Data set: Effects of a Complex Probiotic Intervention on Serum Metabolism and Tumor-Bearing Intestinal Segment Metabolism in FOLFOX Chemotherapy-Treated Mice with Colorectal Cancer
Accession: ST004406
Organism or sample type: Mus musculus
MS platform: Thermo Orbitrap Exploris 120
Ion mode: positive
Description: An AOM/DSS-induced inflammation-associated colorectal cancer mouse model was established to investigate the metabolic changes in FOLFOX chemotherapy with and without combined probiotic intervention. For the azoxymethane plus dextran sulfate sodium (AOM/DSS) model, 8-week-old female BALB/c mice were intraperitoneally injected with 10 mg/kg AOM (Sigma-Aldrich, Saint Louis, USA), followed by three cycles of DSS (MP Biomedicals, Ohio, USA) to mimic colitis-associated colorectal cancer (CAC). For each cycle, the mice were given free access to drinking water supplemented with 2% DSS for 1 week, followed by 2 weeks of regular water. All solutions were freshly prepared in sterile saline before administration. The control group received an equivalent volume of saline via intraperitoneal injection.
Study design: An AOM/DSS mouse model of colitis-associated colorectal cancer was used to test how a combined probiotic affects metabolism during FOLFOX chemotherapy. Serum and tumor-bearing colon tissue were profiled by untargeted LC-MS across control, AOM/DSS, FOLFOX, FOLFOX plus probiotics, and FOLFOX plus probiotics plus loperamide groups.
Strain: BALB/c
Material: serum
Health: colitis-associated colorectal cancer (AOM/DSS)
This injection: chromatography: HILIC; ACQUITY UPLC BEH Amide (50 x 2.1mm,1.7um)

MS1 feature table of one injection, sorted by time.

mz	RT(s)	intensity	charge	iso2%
816.640	19	2.4e6	1	-
750.540	19	2.4e6	-	-
87.398	19	1.5e6	-	-
754.573	19	1.4e6	-	-
87.625	19	1.3e6	-	-
826.626	19	1.3e6	-	-
90.055	19	1.2e6	-	-
737.578	19	1.0e6	-	-
87.736	19	9.9e5	-	-
857.588	19	8.1e5	-	-
766.536	19	6.5e5	-	-
795.569	19	5.7e5	-	-
246.243	20	1.6e6	-	-
799.541	20	1.5e6	-	-
824.656	20	1.3e6	1	-
728.558	20	1.1e6	-	-
273.167	20	8.9e5	-	-
872.556	20	7.9e5	-	-
757.623	20	7.2e5	-	-
804.595	20	6.7e5	-	-
803.602	20	6.5e5	-	-
842.662	20	5.8e5	-	-
772.529	20	4.5e5	-	-
317.194	20	4.3e5	-	-
701.559	21	2.3e6	1	-
295.211	21	2.1e6	-	-
785.652	21	2.0e6	-	-
799.670	21	1.7e6	1	-
259.152	21	1.6e6	-	-
780.588	21	1.4e6	-	-
78.175	21	9.9e5	-	-
835.663	21	8.8e5	-	-
140.002	21	5.9e5	-	-
833.651	21	5.0e5	-	-
140.118	21	5.0e5	-	-
78.287	21	4.4e5	-	-
851.637	21	3.4e5	-	-
689.559	21	8.0e5	1	-
725.559	21	6.0e5	-	-
777.233	21	3.4e5	-	-
148.060	21	3.0e5	-	-
172.133	22	2.0e6	-	-
181.026	22	5.5e5	-	-
347.222	22	5.1e5	-	-
215.125	22	2.9e5	-	-
193.143	23	8.2e5	-	-
90.091	23	5.4e5	-	-
158.118	23	4.7e5	-	-
684.203	23	3.8e5	1	-
629.196	23	3.5e5	-	-
850.251	23	3.0e5	-	-
199.169	23	2.9e5	-	-
296.215	23	2.8e5	-	-
109.101	23	2.3e5	-	-
184.060	23	2.7e6	-	-
381.311	23	2.3e6	-	-
316.145	23	1.3e6	-	-
405.156	23	9.1e5	-	-
137.071	23	7.8e5	-	-
356.265	23	7.7e5	-	-
339.238	23	7.7e5	-	-
99.092	23	7.5e5	-	-
144.081	23	6.9e5	-	-
147.055	23	5.8e5	-	-
419.243	23	5.8e5	-	-
314.129	23	5.6e5	-	-
313.145	23	4.5e5	-	-
349.201	23	4.4e5	-	-
217.180	23	4.4e5	-	-
216.196	23	4.1e5	-	-
293.129	23	3.6e5	-	-
99.055	23	3.0e5	-	-
294.243	23	2.9e5	-	-
106.065	23	2.9e5	-	-
104.071	23	2.3e5	-	-
357.183	24	2.8e6	-	-
117.102	24	2.7e6	-	-
345.243	24	2.5e6	-	-
245.136	24	2.4e6	-	-
179.128	24	2.1e6	-	-
88.076	24	2.1e6	-	-
347.258	24	2.0e6	-	-
220.108	24	1.9e6	-	-
219.076	24	1.9e6	-	-
298.222	24	1.8e6	-	-
146.060	24	1.8e6	-	-
342.249	24	1.5e6	-	-
157.076	24	1.4e6	-	-
103.075	24	1.1e6	-	-
269.129	24	1.0e6	-	-
466.353	24	8.0e5	-	-
261.110	24	7.4e5	-	-
168.069	24	7.1e5	-	-
148.039	24	6.6e5	-	-
132.044	24	6.3e5	-	-
147.102	24	5.7e5	-	-
187.087	24	5.7e5	-	-
161.117	24	4.4e5	-	-
614.484	24	4.0e5	-	-
570.458	24	3.8e5	-	-
526.432	24	3.7e5	-	-
540.447	24	3.2e5	-	-
102.055	24	3.0e5	-	-
205.143	24	3.0e5	-	-
658.510	24	2.9e5	-	-
584.473	24	2.9e5	-	-
628.500	24	2.9e5	-	-
482.405	24	2.9e5	-	-
156.068	24	2.7e5	-	-
369.352	24	2.5e5	-	-
672.526	24	2.5e5	-	-
429.373	25	2.8e6	1	-
284.207	25	2.7e6	-	-
172.063	25	2.5e6	-	-
283.206	25	2.2e6	-	-
165.091	25	2.0e6	-	-
321.243	25	2.0e6	-	-
315.161	25	1.8e6	-	-
233.129	25	1.4e6	-	-
172.087	25	1.2e6	-	-
114.091	25	1.0e6	-	-
741.528	25	9.6e5	-	-
159.092	25	8.1e5	-	-
174.068	25	7.9e5	-	-
86.096	25	7.8e5	-	-
329.248	25	7.7e5	-	-
742.537	25	7.7e5	-	-
125.071	25	5.4e5	-	-
277.216	25	2.5e6	-	-
231.120	25	2.4e6	-	-
328.234	25	1.9e6	-	-
523.317	25	1.8e6	-	-
254.196	25	1.4e6	-	-
165.112	25	1.4e6	-	-
627.535	25	1.2e6	1	-
293.211	25	1.1e6	-	-
279.232	25	1.1e6	-	-
174.055	25	7.7e5	-	-
290.129	25	4.5e5	-	-
253.165	26	2.6e6	-	-
205.097	26	1.9e6	-	-
325.145	26	1.7e6	1	-
359.151	26	1.1e6	-	-
351.217	26	9.9e5	-	-
233.092	26	9.4e5	-	-
270.191	26	8.5e5	-	-
329.140	26	6.1e5	-	-
907.531	26	5.0e5	-	-
185.071	26	4.5e5	-	-
333.206	26	4.2e5	-	-
884.564	26	3.0e5	-	-
176.071	26	2.6e5	-	-
335.222	27	2.1e6	-	-
783.647	27	2.0e6	-	-
359.219	27	1.7e6	-	-
792.553	27	1.4e6	1	-
207.076	27	1.1e6	-	-
382.295	27	1.1e6	-	-
237.148	27	8.4e5	-	-
380.280	27	4.6e5	-	-
255.159	27	4.1e5	-	-
744.554	27	2.5e6	1	-
722.555	27	2.5e6	-	-
334.295	27	2.4e6	-	-
233.079	27	1.6e6	-	-
212.149	27	1.4e6	-	-
770.568	27	8.0e5	-	-
990.704	27	7.6e5	1	-
177.112	27	4.7e5	-	-
145.076	27	4.5e5	-	-
725.562	27	3.3e5	-	-
89.060	28	2.0e6	-	-
87.512	28	1.7e6	-	-
805.625	28	1.7e6	-	-
785.654	28	1.6e6	-	-
799.670	28	1.4e6	-	-
173.078	28	1.4e6	-	-
231.072	28	1.3e6	-	-
168.123	28	1.1e6	-	-
133.086	28	9.7e5	-	-
188.067	28	9.1e5	-	-
193.122	28	8.6e5	-	-
689.559	28	8.4e5	1	-
170.072	28	8.2e5	-	-
78.175	28	7.4e5	-	-
118.086	28	5.0e5	-	-
759.644	28	4.4e5	-	-
322.201	28	3.3e5	-	-
102.091	28	2.4e5	-	-
731.608	29	2.7e6	1	-
450.379	29	1.7e6	-	-
256.175	29	1.2e6	-	-
331.156	29	8.2e5	-	-
261.131	29	7.6e5	-	-
431.314	29	6.8e5	-	-
787.675	29	6.3e5	-	-
386.200	29	5.8e5	-	-
200.201	29	5.6e5	-	-
275.125	29	5.0e5	-	-
835.664	29	4.6e5	-	-
